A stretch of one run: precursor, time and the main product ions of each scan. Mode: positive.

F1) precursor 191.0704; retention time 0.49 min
top: 114.0921, 114.0854, 110.0649, 107.0476, 107.0410, 107.0344, 100.9409, 98.1026, 98.0963, 98.0900
high: 114.0989, 110.0716, 110.0582, 107.0279, 100.9473, 100.9345, 98.1089

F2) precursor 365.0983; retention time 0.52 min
top: 203.0441, 203.0350, 114.1057, 114.0989
high: 257.0988, 209.0241, 209.0149, 209.0058, 203.0531, 203.0260, 155.1085, 149.0934, 145.0652, 144.9505, 137.0852, 131.1283, 131.1210, 120.9697, 114.1125, 114.0921, 97.0737, 96.8985

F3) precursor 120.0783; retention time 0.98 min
top: 107.0739, 107.0673

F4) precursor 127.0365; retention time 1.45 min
top: 127.0372
high: 125.1544

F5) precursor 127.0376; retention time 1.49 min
top: 125.1544

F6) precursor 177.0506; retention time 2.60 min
top: 120.0216, 97.0737, 97.0674
high: 154.9108, 136.0758, 135.0406, 132.0535, 131.0410, 120.0703, 119.9868, 117.0553, 114.0447, 109.0810, 107.0673, 105.0659, 97.0799, 95.0507, 95.0445
mid: 132.0754, 95.0569

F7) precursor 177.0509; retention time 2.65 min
top: 132.0827, 132.0462, 130.0759, 120.0146, 117.0553, 116.0542, 115.0507, 104.0528
high: 160.0589, 149.1167, 145.0423, 128.0413, 126.0513, 112.9891, 105.0659

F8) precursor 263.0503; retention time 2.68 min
top: 217.0421, 189.0496, 121.0256
high: 246.0390, 245.0339, 173.0560, 113.9565, 100.9664, 100.9601
mid: 183.0895, 176.0515, 175.0250, 174.0601, 130.9974, 128.0413, 115.0643, 109.0744, 100.9728

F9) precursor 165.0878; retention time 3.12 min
top: 109.0611
high: 147.0609, 135.0480, 132.0608, 131.0410, 119.0495, 117.0690, 107.0410, 103.0511
mid: 149.0546, 137.0406, 121.0605, 111.0666, 96.0440, 95.0631, 95.0569

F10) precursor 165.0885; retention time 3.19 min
top: 107.0476, 103.0511
high: 134.0608, 121.0605, 120.0564, 119.0564, 119.0217, 109.0611, 107.0739, 107.0148, 102.0414
mid: 161.0487, 104.0528, 102.0670

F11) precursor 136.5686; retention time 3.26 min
top: 125.0976

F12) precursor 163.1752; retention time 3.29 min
top: 115.0575, 105.0398, 95.0507, 95.0445
high: 107.0805, 106.0708, 105.0724, 95.0569, 95.0383
mid: 120.0424, 117.0759, 116.0747, 110.0716, 103.0575, 100.0750, 100.0686

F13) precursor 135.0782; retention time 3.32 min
top: 95.0569, 95.0507

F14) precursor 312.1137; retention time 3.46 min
top: 207.0730, 177.0473, 149.0546, 145.0576, 145.0270, 144.0421, 137.0555, 107.0476, 102.1248
high: 240.0687, 194.0687, 162.0578, 117.0278, 108.0487

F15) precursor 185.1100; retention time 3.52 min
top: 109.0611, 105.0659, 102.1248
high: 119.0633, 115.0507, 109.0213, 104.0528, 103.0575
mid: 121.0535

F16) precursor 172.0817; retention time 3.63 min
top: 130.0614, 103.0511
high: 131.0847, 128.0557, 117.0690
mid: 136.0758, 136.0165, 110.0782

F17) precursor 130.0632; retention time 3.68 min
top: 125.0976

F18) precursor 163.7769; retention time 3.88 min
top: 115.0575, 105.0659
high: 117.0621, 107.0739, 107.0476, 106.0708, 100.0178, 95.0507, 95.0445, 95.0383
mid: 107.0148, 103.0575, 100.0242, 100.0115, 95.0569

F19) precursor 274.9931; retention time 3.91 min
top: 237.0963, 237.0866, 214.1234, 180.0685, 161.1132, 160.0750, 159.1122, 159.1042, 151.0540, 149.0159, 149.0081, 145.0959, 143.0909, 143.0833, 127.0873, 127.0801, 123.0532, 123.0250, 116.0611, 99.0421, 95.0941, 95.0879

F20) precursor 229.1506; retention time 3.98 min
top: 186.1270, 162.1063, 162.0982, 162.0901, 130.9538, 106.0577, 96.1062, 95.0879, 95.0817, 95.0755
high: 186.1183, 159.0641, 155.0611, 142.0595, 133.0186, 131.0410, 127.0443, 109.0014, 108.9948, 106.0512, 100.9537, 96.1124

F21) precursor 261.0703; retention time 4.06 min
top: 246.0590, 246.0490, 205.0855, 175.0418, 167.0764, 167.0682, 159.0962, 159.0882, 159.0802, 157.0682, 147.0455, 147.0378, 147.0301, 145.0576, 145.0347, 137.0703, 137.0629, 136.0832, 136.0758, 130.0759, 128.0485, 128.0413

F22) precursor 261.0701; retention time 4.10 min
top: 190.0727, 151.1165, 127.1088, 127.1016, 123.0532, 120.0842, 115.0575, 115.0507, 111.0465, 111.0399, 108.0487, 98.0712, 98.0649, 97.9831, 97.9768, 97.9705, 97.9643, 97.9580, 96.9986
high: 145.0576, 138.0984, 127.1159

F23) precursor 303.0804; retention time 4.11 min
top: 216.0328, 123.0391, 113.0566, 102.1248
high: 289.0531, 288.1036, 274.0078, 273.0414, 269.0369, 261.0652, 250.9648, 247.0662, 201.1121, 186.0576, 172.0633, 158.0884, 146.0384, 131.0919, 127.0372, 123.1166

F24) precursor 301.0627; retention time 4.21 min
top: 122.0548, 117.1034, 117.0965, 107.0871, 107.0805, 107.0739, 100.0750, 95.0879, 95.0817
high: 284.1503, 273.0834, 273.0729, 268.0378, 216.1728, 216.1635, 206.1966, 163.0862, 149.0624, 122.0618, 121.0605, 111.0733, 100.0687

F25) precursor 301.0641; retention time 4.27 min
top: 105.0659
high: 267.1858, 260.0708, 241.1031, 229.0395, 206.1145, 204.1134, 179.8556, 156.0829, 144.0802, 136.0684, 134.0902, 129.1071, 127.0372, 125.0550, 123.0321, 119.0841, 115.0779, 113.0499, 107.0805, 107.0476

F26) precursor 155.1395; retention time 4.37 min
top: 108.0553, 108.0487, 106.0839, 98.9789, 96.1000, 96.0938, 95.1065, 95.1003, 95.0941, 95.0879, 95.0817, 95.0755
high: 108.0421, 106.0904, 106.0773, 98.9852, 98.9726, 97.9705, 97.9643, 96.0876

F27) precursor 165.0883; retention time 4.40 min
top: 133.0553, 133.0113, 121.0046, 119.0772, 115.0575, 108.0157, 107.0476
high: 100.0178, 100.0115

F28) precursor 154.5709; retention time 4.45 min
top: 143.0757, 143.0681, 113.0701, 113.0634
high: 143.0833, 114.9962, 113.0769, 113.0566

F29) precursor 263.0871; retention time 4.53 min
top: 201.0401, 201.0311, 189.0497, 184.0447, 146.0844, 146.0767, 146.0691, 145.0576, 145.0500, 123.0743, 115.0098, 113.0296, 113.0229, 100.9728, 100.9665, 100.9601, 95.0817
high: 187.1074, 145.0653, 126.9227, 115.0166, 95.0755

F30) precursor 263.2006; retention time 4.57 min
top: 174.0685, 174.0601, 102.1312, 102.1248, 95.0817
high: 230.0498, 187.0379, 174.0769, 174.0517, 158.0325, 155.0216, 144.9582, 144.9506, 142.9618, 131.0483, 131.0410, 102.1377, 102.1184, 101.9388, 95.9693, 95.0879, 95.0755

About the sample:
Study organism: Fungi
Mass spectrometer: micrOTOF
Preparation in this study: Crude extracts of fungal pure cultures analysed by UPLC-HR-ESI-MS/MS on a micrOTOF instrument.
Setting: root endosphere of plants, Europe
Material: crude extract of pure culture
Method: UPLC-HR-ESI-MS/MS micrOTOF
Data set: Metabolomics-based chemotaxonomy of root endophytic fungi - UPLC-HR-ESI-MS/MS dataset
MassIVE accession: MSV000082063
